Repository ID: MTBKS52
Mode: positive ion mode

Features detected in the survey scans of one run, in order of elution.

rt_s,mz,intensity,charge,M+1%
2,139.962,1.0e1,-,-
3,258.887,1.7e1,-,-
8,258.891,1.5e1,-,-
9,139.019,1.2e1,-,-
12,117.936,2.5e1,-,-
12,114.967,1.8e1,-,-
12,107.952,1.0e1,-,-
13,112.958,1.4e1,-,-
13,135.949,1.1e1,-,-
13,142.960,1.3e1,-,-
14,143.960,2.3e1,-,-
17,118.946,1.7e1,-,-
17,117.936,2.5e1,-,-
19,107.953,1.0e1,-,-
19,163.943,8.1e0,-,-
20,135.948,1.3e1,-,-
20,114.969,1.2e1,-,-
20,139.963,1.5e1,-,-
21,142.962,1.3e1,-,-
21,112.955,1.3e1,-,-
22,186.957,2.5e1,-,-
23,135.944,2.2e1,-,-
26,186.960,2.7e1,-,-
26,102.092,9.1e0,-,-
27,186.958,2.3e1,-,-
29,139.022,1.1e1,-,-
30,107.950,1.0e1,-,-
31,143.964,2.0e1,-,-
34,186.960,2.3e1,-,-
36,112.959,1.9e1,-,-
38,118.945,2.0e1,-,-
39,117.937,2.4e1,-,-
39,139.963,1.4e1,-,-
39,258.888,9.1e0,-,-
40,143.962,1.7e1,-,-
41,146.166,3.4e1,-,-
42,152.038,2.9e1,-,-
42,677.778,1.4e1,-,-
42,525.907,4.8e1,-,-
42,445.834,4.7e1,-,-
42,498.909,3.7e1,-,-
42,610.887,3.2e1,-,-
42,153.035,2.7e1,-,-
42,222.908,2.6e1,-,-
42,387.877,2.1e1,-,-
42,754.864,1.9e1,-,-
42,110.680,1.3e1,-,-
42,448.789,1.1e1,-,-
43,612.886,4.9e1,-,-
43,441.877,4.6e1,-,-
43,100.026,4.2e1,-,-
43,123.043,3.5e1,-,-
43,417.865,2.8e1,-,-
43,285.893,2.7e1,-,-
43,224.904,2.6e1,-,-
43,243.017,2.5e1,-,-
43,241.999,2.4e1,-,-
43,116.988,2.2e1,-,-
43,646.839,2.0e1,-,-
43,203.973,1.9e1,-,-
43,787.794,1.8e1,-,-
43,559.839,1.8e1,-,-
43,133.000,4.3e1,-,-
43,105.003,3.6e1,-,-
43,496.903,3.5e1,-,-
43,481.848,3.2e1,-,-
43,115.990,3.0e1,-,-
43,272.941,2.6e1,-,-
43,900.794,1.9e1,-,-
43,569.834,1.8e1,-,-
43,476.779,1.4e1,-,-
43,170.066,1.3e1,-,-
43,127.024,1.1e1,-,-
43,218.980,9.1e0,-,-
44,472.828,1.7e1,-,-
47,1000.577,4.9e1,-,-
47,1031.522,4.9e1,-,-
47,1518.305,4.3e1,-,-
48,1310.407,4.4e1,-,-
50,298.998,4.7e1,-,-
50,116.035,2.6e1,-,-
52,118.087,4.5e1,-,-
52,285.014,3.7e1,-,-
53,127.037,2.3e1,-,-
53,199.042,1.6e1,-,-
54,513.118,2.7e1,-,-
54,249.039,4.2e1,-,-
55,265.016,4.6e1,-,-
56,264.026,4.5e1,-,-
56,509.035,2.5e1,-,-
56,134.047,4.9e1,-,-
56,115.039,2.8e1,-,-
56,143.033,1.5e1,-,-
57,133.062,4.2e1,-,-
57,109.028,3.3e1,-,-
57,204.089,3.3e1,-,-
57,515.137,3.2e1,-,-
57,294.000,2.6e1,-,-
57,189.036,1.9e1,-,-
57,448.164,3.0e1,-,-
58,776.110,2.8e1,-,-
58,494.016,2.5e1,-,-
58,362.996,3.1e1,-,-
58,531.055,2.6e1,-,-
58,455.010,1.6e1,-,-
59,210.942,2.5e1,-,-
59,592.992,1.4e1,-,-
59,102.056,1.1e1,-,-
59,322.965,2.9e1,-,-
59,105.110,1.3e1,-,-
60,495.012,4.2e1,-,-
60,157.013,4.0e1,-,-
60,322.973,2.2e1,-,-
60,116.073,1.7e1,-,-
60,212.845,1.3e1,-,-
61,460.201,3.1e1,-,-
61,494.011,1.8e1,-,-
61,305.141,1.5e1,-,-
61,995.020,1.1e1,-,-
61,384.089,1.7e1,-,-
62,130.049,4.3e1,-,-
62,285.913,1.7e1,-,-
62,114.973,1.2e1,-,-
63,215.016,1.5e1,-,-
63,177.958,9.1e0,-,-
64,141.961,2.2e1,-,-
64,116.038,1.0e1,-,-
64,130.967,1.5e1,-,-
65,291.017,1.7e1,-,-
65,138.054,1.5e1,-,-
65,158.967,1.8e1,-,-
65,138.058,1.6e1,-,-
66,205.948,3.6e1,-,-
66,277.030,2.8e1,-,-
66,334.971,1.6e1,-,-
67,321.962,3.2e1,-,-
67,396.024,1.3e1,-,-
68,396.036,1.2e1,-,-
68,215.976,9.1e0,-,-
70,247.045,5.0e1,-,-
70,127.047,1.2e1,-,-
71,276.120,3.5e1,-,-
71,325.046,2.7e1,-,-
71,363.001,2.6e1,-,-
72,141.963,3.5e1,-,-
72,113.966,3.1e1,-,-
72,133.056,1.0e1,-,-
72,186.968,9.5e0,-,-
72,112.964,8.8e0,-,-
73,111.029,9.1e0,-,-
74,102.057,9.1e0,-,-
74,138.051,8.8e0,-,-
75,114.973,1.1e1,-,-
75,148.059,2.2e1,-,-
76,277.105,3.7e1,-,-
76,152.060,2.0e1,-,-
77,152.057,3.2e1,-,-
77,169.988,1.2e1,-,-
78,115.041,1.4e1,-,-
78,145.967,2.4e1,-,-
78,101.023,1.2e1,-,-
79,136.064,5.0e1,-,-
79,189.040,1.3e1,-,-
80,490.984,9.1e0,-,-
80,247.041,2.6e1,-,-
81,124.039,1.9e1,-,-
81,277.035,1.9e1,-,-
81,130.968,3.0e1,-,-
82,128.954,2.9e1,-,-
82,143.034,1.7e1,-,-
82,222.059,1.3e1,-,-
83,158.962,3.7e1,-,-
83,247.049,2.4e1,-,-
84,227.017,4.6e1,-,-
84,104.108,2.2e1,-,-
85,134.039,1.0e1,-,-
86,261.062,3.0e1,-,-
86,123.057,1.4e1,-,-
86,117.939,9.1e0,-,-
86,113.967,2.9e1,-,-
87,104.054,3.0e1,-,-
87,158.965,3.0e1,-,-
87,231.010,1.8e1,-,-
87,191.022,1.6e1,-,-
87,435.959,8.1e0,-,-
87,401.950,1.0e1,-,-
88,128.950,2.4e1,-,-
88,465.972,1.9e1,-,-
89,463.986,3.0e1,-,-
89,123.005,2.5e1,-,-
89,434.967,1.0e1,-,-
89,123.010,2.4e1,-,-
89,390.994,8.5e0,-,-
90,445.970,1.6e1,-,-
90,694.907,1.2e1,-,-
90,391.985,3.6e1,-,-
90,130.049,3.3e1,-,-
91,189.124,3.0e1,-,-
91,261.058,2.3e1,-,-
91,436.996,1.3e1,-,-
